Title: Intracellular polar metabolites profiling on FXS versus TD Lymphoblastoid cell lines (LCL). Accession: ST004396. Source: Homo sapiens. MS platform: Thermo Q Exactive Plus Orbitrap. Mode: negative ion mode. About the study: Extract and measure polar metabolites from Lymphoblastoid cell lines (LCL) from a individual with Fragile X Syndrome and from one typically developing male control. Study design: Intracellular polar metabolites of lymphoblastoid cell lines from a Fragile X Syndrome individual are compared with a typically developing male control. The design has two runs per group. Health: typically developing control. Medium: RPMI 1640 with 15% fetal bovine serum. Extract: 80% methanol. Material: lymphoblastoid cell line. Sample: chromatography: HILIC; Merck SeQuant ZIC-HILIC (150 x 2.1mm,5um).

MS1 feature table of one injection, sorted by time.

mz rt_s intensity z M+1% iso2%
107.024 147 4.5e5 - - -
114.019 147 4.5e5 - - -
82.040 147 4.5e5 - - -
108.019 147 4.4e5 - - -
99.019 147 4.2e5 - - -
199.007 147 3.0e5 - - -
94.003 147 2.9e5 - - -
111.055 147 2.7e5 - - -
202.108 147 2.7e5 - - -
76.003 147 2.4e5 - - -
257.176 147 2.2e5 - - -
164.046 147 2.2e5 - - -
237.077 147 2.1e5 - - -
96.055 147 1.9e5 - - -
135.030 147 1.9e5 - - -
190.073 147 1.8e5 - - -
199.061 147 1.7e5 - - -
162.078 147 1.6e5 - - -
158.046 147 1.6e5 - - -
120.019 147 1.6e5 - - -
76.987 147 1.6e5 - - -
299.186 147 1.6e5 - - -
146.054 147 1.5e5 - - -
161.083 147 1.5e5 - - -
214.145 147 1.5e5 - - -
140.046 147 1.5e5 - - -
200.094 147 1.5e5 - - -
160.062 147 1.5e5 - - -
214.073 147 1.5e5 - - -
261.135 147 1.4e5 - - -
602.267 147 1.4e5 - - -
236.093 147 1.4e5 - - -
311.114 147 1.4e5 - - -
147.030 147 1.3e5 - - -
162.030 147 1.3e5 - - -
182.961 147 1.3e5 - - -
203.093 147 1.3e5 - - -
166.061 147 1.3e5 - - -
132.019 147 1.2e5 - - -
100.998 147 1.2e5 - - -
127.050 147 1.2e5 - - -
191.093 147 1.1e5 - - -
158.072 147 1.1e5 - - -
104.024 147 1.1e5 - - -
137.046 147 1.1e5 - - -
135.039 147 1.1e5 - - -
135.019 147 1.1e5 - - -
204.089 147 1.1e5 - - -
232.024 147 1.1e5 - - -
192.048 147 1.1e5 - - -
153.030 147 1.0e5 - - -
84.027 147 9.9e4 - - -
179.057 147 9.8e4 - - -
178.062 147 9.7e4 - - -
185.046 147 9.6e4 - - -
301.166 147 9.5e4 - - -
107.037 147 9.5e4 - - -
98.035 147 9.1e4 - - -
211.073 147 8.7e4 - - -
84.019 147 8.4e4 - - -
89.013 147 8.3e4 - - -
94.040 147 8.2e4 - - -
97.003 147 8.1e4 - - -
72.992 147 8.1e4 - - -
205.073 147 7.9e4 - - -
203.057 147 7.8e4 - - -
243.100 147 7.7e4 - - -
169.051 147 7.4e4 - - -
289.130 147 7.1e4 - - -
287.187 147 6.9e4 - - -
317.091 147 6.6e4 - - -
243.088 147 6.6e4 - - -
127.039 147 6.4e4 - - -
347.244 147 6.2e4 - - -
361.224 147 6.0e4 - - -
349.107 147 6.0e4 - - -
143.035 147 5.9e4 - - -
501.666 147 5.8e4 - - -
347.135 147 5.8e4 - - -
224.094 147 5.7e4 - - -
223.074 147 5.7e4 - - -
218.068 147 5.5e4 - - -
240.089 147 5.5e4 - - -
287.114 147 5.2e4 - - -
180.041 147 5.2e4 - - -
247.083 147 4.4e4 - - -
373.057 147 4.2e4 - - -
282.111 147 4.2e4 - - -
379.071 147 4.9e4 - - -
154.063 148 1.0e5 - - -
199.073 148 8.8e4 - - -
174.022 148 6.7e4 - - -
188.094 148 6.6e4 - - -
605.242 149 9.2e4 1 36 -
542.219 149 8.0e4 1 30 -
299.114 150 3.1e5 1 16 -
146.024 150 1.5e5 - - -
214.967 150 8.9e4 - - -
165.019 150 6.0e4 - - -
335.091 150 5.4e4 - - -
822.583 150 5.3e4 - - -
201.077 151 2.6e5 - - -
196.010 151 2.0e5 - - -
792.544 151 4.9e4 - - -
211.061 153 1.8e5 - - -
172.991 153 1.5e5 - - -
243.160 153 7.8e4 1 14 -
120.995 153 7.4e4 - - -
134.006 153 6.9e4 - - -
90.970 153 4.7e4 - - -
138.019 154 8.9e4 - - -
151.039 154 7.7e4 - - -
215.056 154 6.9e4 - - -
185.111 154 4.8e4 - - -
490.209 154 4.4e4 - - -
180.033 156 3.2e5 - - -
97.028 156 9.1e4 - - -
164.035 156 5.8e4 - - -
137.023 156 5.0e4 - - -
168.049 156 4.3e4 - - -
131.070 157 2.6e5 - - -
179.011 157 8.0e4 - - -
146.060 158 7.1e4 - - -
222.015 158 6.9e4 1 8 -
169.051 158 6.9e4 - - -
125.060 158 6.8e4 - - -
155.036 158 5.6e4 - - -
187.073 158 4.4e4 - - -
187.061 161 2.8e5 - - -
116.024 161 1.6e5 - - -
164.082 161 1.4e5 - - -
178.061 161 1.1e5 - - -
117.020 161 1.1e5 - - -
151.050 161 1.1e5 - - -
100.003 161 9.8e4 - - -
156.056 161 8.6e4 - - -
132.029 161 7.4e4 - - -
218.068 161 6.4e4 - - -
108.032 161 5.7e4 - - -
148.062 161 5.5e4 - - -
92.032 161 5.5e4 - - -
125.023 161 5.4e4 - - -
121.059 161 4.3e4 - - -
157.116 163 4.9e4 - - -
91.021 164 3.6e5 - - -
181.991 166 6.5e4 - - -
201.113 166 5.2e4 - - -
107.037 167 8.3e4 - - -
117.020 167 6.7e4 - - -
100.998 167 6.3e4 - - -
142.040 167 6.2e4 - - -
141.066 167 5.3e4 - - -
137.096 167 4.2e4 - - -
136.014 167 4.2e4 - - -
220.036 169 1.0e5 - - -
158.081 169 8.8e4 - - -
156.066 169 4.6e4 - - -
454.318 169 9.0e4 - - -
116.071 171 6.4e4 - - -
143.915 173 1.4e5 - - -
188.986 173 8.4e4 - - -
139.006 173 5.9e4 - - -
183.138 173 4.3e4 - - -
156.110 173 4.2e4 - - -
154.061 174 6.0e4 - - -
201.089 174 4.7e4 - - -
138.066 176 2.4e5 - - -
205.073 176 9.5e4 - - -
148.062 176 6.1e4 - - -
168.041 176 5.4e4 - - -
211.073 177 1.0e5 - - -
147.030 177 9.1e4 - - -
155.035 177 7.6e4 - - -
158.035 177 7.4e4 - - -
143.035 177 6.8e4 - - -
117.045 177 6.0e4 - - -
149.035 177 5.7e4 - - -
189.041 177 5.1e4 - - -
118.004 177 5.0e4 - - -
125.071 177 4.4e4 - - -
141.055 177 4.3e4 - - -
149.082 177 4.2e4 - - -
217.072 179 7.3e4 - - -
97.065 179 5.1e4 - - -
90.970 179 4.7e4 - - -
178.050 180 2.9e5 - - -
192.990 180 1.6e5 - - -
192.049 180 5.7e4 - - -
102.063 180 4.5e4 - - -
426.287 182 4.6e4 1 29 -
98.023 183 3.3e5 - - -
76.003 183 2.0e5 - - -
107.037 183 1.0e5 - - -
137.046 183 7.3e4 - - -
109.003 183 6.2e4 - - -
122.071 183 5.1e4 - - -
112.003 183 4.9e4 - - -
187.081 183 4.8e4 - - -
121.003 183 4.6e4 - - -
142.957 186 7.0e4 - - -
